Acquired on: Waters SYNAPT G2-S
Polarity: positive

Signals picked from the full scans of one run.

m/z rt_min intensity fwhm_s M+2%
782.137 15.38 3.5e2 22 -
719.520 15.38 2.7e2 57 -
374.334 15.38 2.3e2 11 -
801.230 15.40 4.4e2 31 -
695.618 15.40 3.2e2 37 -
614.471 15.40 3.2e2 8 -
431.079 15.40 2.4e2 10 -
209.169 15.42 4.8e2 10 -
313.154 15.42 3.6e2 10 -
214.251 15.42 2.4e2 8 -
814.601 15.43 3.7e2 12 -
305.037 15.43 3.2e2 10 -
760.578 15.43 2.9e2 25 -
482.396 15.43 2.9e2 20 -
343.987 15.43 2.9e2 59 -
308.180 15.43 2.8e2 13 -
440.168 15.43 2.6e2 41 -
181.131 15.43 2.3e2 14 -
403.404 15.43 2.2e2 27 -
418.235 15.45 4.8e2 36 -
180.099 15.45 3.6e2 25 -
224.087 15.45 3.6e2 57 -
112.894 15.45 3.1e2 61 -
343.006 15.45 2.8e2 4 -
329.099 15.45 2.4e2 21 -
530.527 15.45 2.4e2 11 -
705.590 15.47 3.0e2 10 -
577.112 15.47 2.8e2 12 -
233.044 15.47 2.7e2 14 -
570.444 15.47 2.6e2 13 -
653.559 15.47 2.5e2 6 -
361.065 15.47 2.5e2 10 -
236.085 15.47 2.4e2 8 -
332.291 15.47 2.2e2 9 -
122.079 15.49 3.4e2 25 -
816.628 15.49 3.0e2 9 -
206.114 15.49 2.6e2 14 -
623.293 15.49 2.5e2 19 -
761.579 15.49 2.5e2 7 -
258.278 15.49 2.5e2 7 -
664.448 15.49 2.4e2 31 -
291.989 15.49 2.3e2 20 -
342.013 15.50 3.8e2 15 -
704.530 15.50 2.8e2 5 -
526.423 15.50 2.7e2 27 -
767.523 15.50 2.5e2 8 -
268.975 15.50 2.4e2 9 -
333.052 15.50 2.2e2 6 -
399.243 15.52 2.8e2 30 -
242.278 15.52 2.8e2 6 -
363.303 15.52 2.8e2 20 -
631.105 15.52 2.8e2 5 -
730.535 15.52 2.6e2 8 -
280.090 15.57 3.4e2 5 -
745.542 15.57 3.0e2 16 -
814.621 15.57 2.3e2 16 -
694.605 15.57 2.3e2 10 -
653.562 15.57 2.2e2 25 -
667.550 15.62 5.3e2 14 -
538.145 15.62 4.9e2 14 -
704.523 15.62 3.6e2 12 -
304.078 15.62 2.8e2 23 -
705.514 15.62 2.5e2 31 -
338.157 15.62 2.4e2 7 -
708.592 15.62 2.4e2 15 -
815.610 15.62 2.4e2 8 -
800.572 15.63 5.1e2 8 -
542.559 15.63 3.7e2 8 -
313.156 15.63 3.5e2 21 -
212.234 15.65 5.1e2 8 -
690.186 15.65 3.6e2 22 -
360.083 15.65 3.4e2 14 -
746.542 15.65 2.5e2 12 -
739.613 15.65 2.4e2 18 -
248.055 15.65 2.2e2 29 -
765.635 15.67 3.3e2 28 -
214.249 15.67 2.6e2 15 -
764.204 15.69 4.7e2 15 -
778.638 15.69 3.7e2 23 -
345.148 15.69 2.5e2 13 -
404.091 15.70 2.8e2 8 -
687.553 15.70 2.4e2 8 -
730.554 15.70 2.3e2 9 -
741.480 15.70 2.3e2 8 -
329.097 15.70 2.2e2 9 -
332.359 15.70 2.2e2 5 -
780.134 15.72 4.2e2 30 -
268.972 15.72 4.1e2 21 -
346.341 15.72 4.0e2 17 -
668.578 15.72 3.4e2 15 -
801.228 15.72 3.0e2 6 -
614.471 15.72 2.6e2 17 -
208.093 15.74 3.6e2 26 -
237.073 15.74 2.9e2 13 -
703.495 15.74 2.3e2 15 -
539.154 15.75 5.1e2 15 -
763.217 15.75 3.7e2 12 -
402.213 15.75 2.4e2 20 -
577.114 15.77 3.3e2 28 -
702.520 15.77 3.0e2 31 -
729.545 15.77 2.5e2 19 -
374.335 15.77 2.2e2 16 -
351.107 15.79 4.0e2 12 -
774.559 15.79 3.4e2 69 -
668.555 15.79 2.8e2 12 -
222.069 15.79 2.5e2 17 -
831.670 15.79 2.5e2 9 -
316.082 15.79 2.4e2 18 -
556.431 15.81 3.2e2 20 -
199.177 15.81 2.3e2 29 -
111.090 15.81 2.3e2 41 -
749.538 15.81 2.3e2 12 -
706.124 15.82 4.6e2 6 -
687.547 15.82 3.5e2 16 -
829.653 15.82 3.0e2 4 -
210.070 15.82 2.5e2 8 -
708.115 15.82 2.5e2 18 -
489.046 15.84 4.2e2 21 -
615.443 15.84 3.1e2 31 -
361.062 15.86 3.0e2 8 -
163.072 15.86 3.0e2 24 -
523.593 15.86 2.8e2 26 -
637.456 15.89 3.2e2 17 -
277.114 15.89 3.0e2 14 -
385.139 15.89 3.0e2 31 -
374.371 15.89 2.8e2 17 -
214.248 15.89 2.7e2 12 -
122.079 15.89 2.4e2 13 -
838.226 15.89 2.3e2 7 -
171.146 15.90 4.6e2 16 -
322.338 15.90 3.1e2 12 -
765.518 15.90 2.8e2 14 -
411.133 15.90 2.6e2 14 -
625.539 15.90 2.6e2 27 -
178.130 15.90 2.6e2 38 -
710.194 15.90 2.2e2 18 -
760.576 15.92 3.2e2 43 -
570.445 15.92 2.6e2 19 -
217.100 15.92 2.5e2 4 -
227.178 15.92 2.4e2 12 -
651.137 15.92 2.3e2 10 -
644.480 15.94 2.5e2 39 -
403.100 15.94 2.5e2 10 -
615.178 15.94 2.4e2 10 -
261.125 15.94 2.3e2 12 -
166.082 15.95 2.9e2 20 -
253.226 15.95 2.5e2 12 -
209.171 15.95 2.3e2 11 -
765.627 15.97 3.6e2 49 -
744.578 15.97 2.8e2 9 -
782.139 15.99 2.8e2 21 -
526.421 15.99 2.7e2 16 -
677.567 15.99 2.6e2 32 -
721.596 15.99 2.5e2 7 -
282.990 15.99 2.3e2 7 -
306.300 16.01 5.0e2 5 -
801.227 16.01 3.3e2 14 -
155.067 16.01 3.2e2 118 -
727.551 16.01 2.7e2 7 -
210.049 16.01 2.6e2 55 -
531.519 16.01 2.6e2 12 -
430.431 16.01 2.5e2 21 -
563.493 16.01 2.5e2 17 -
407.181 16.01 2.4e2 10 -
345.145 16.01 2.4e2 12 -
693.598 16.02 5.4e2 9 -
332.349 16.02 4.9e2 34 -
512.403 16.02 3.9e2 5 -
346.305 16.02 3.6e2 15 -
389.088 16.02 3.0e2 11 -
291.988 16.02 2.3e2 27 -
124.963 16.04 2.3e2 27 -
430.085 16.06 2.7e2 6 -
258.277 16.06 2.7e2 7 -
835.513 16.06 2.5e2 9 -
299.107 16.07 3.8e2 13 -
318.071 16.07 3.1e2 53 -
802.226 16.07 2.8e2 20 -
346.343 16.07 2.6e2 9 -
277.111 16.07 2.6e2 6 -
706.116 16.09 5.2e2 22 -
332.300 16.09 4.4e2 6 -
637.960 16.09 2.6e2 8 -
779.643 16.09 2.3e2 11 -
261.072 16.09 2.3e2 23 -
703.491 16.11 3.0e2 28 -
125.069 16.11 2.7e2 8 -
283.168 16.11 2.4e2 10 -
488.506 16.13 3.6e2 15 -
837.233 16.13 3.3e2 13 -
147.009 16.13 2.7e2 24 -
659.971 16.13 2.4e2 8 -
708.583 16.15 5.2e2 7 -
687.551 16.15 4.2e2 10 -
706.604 16.15 4.2e2 23 -
681.480 16.15 3.9e2 26 -
373.178 16.15 3.6e2 46 -
782.128 16.15 3.5e2 18 -
313.153 16.15 3.5e2 10 -
539.147 16.15 3.5e2 7 -
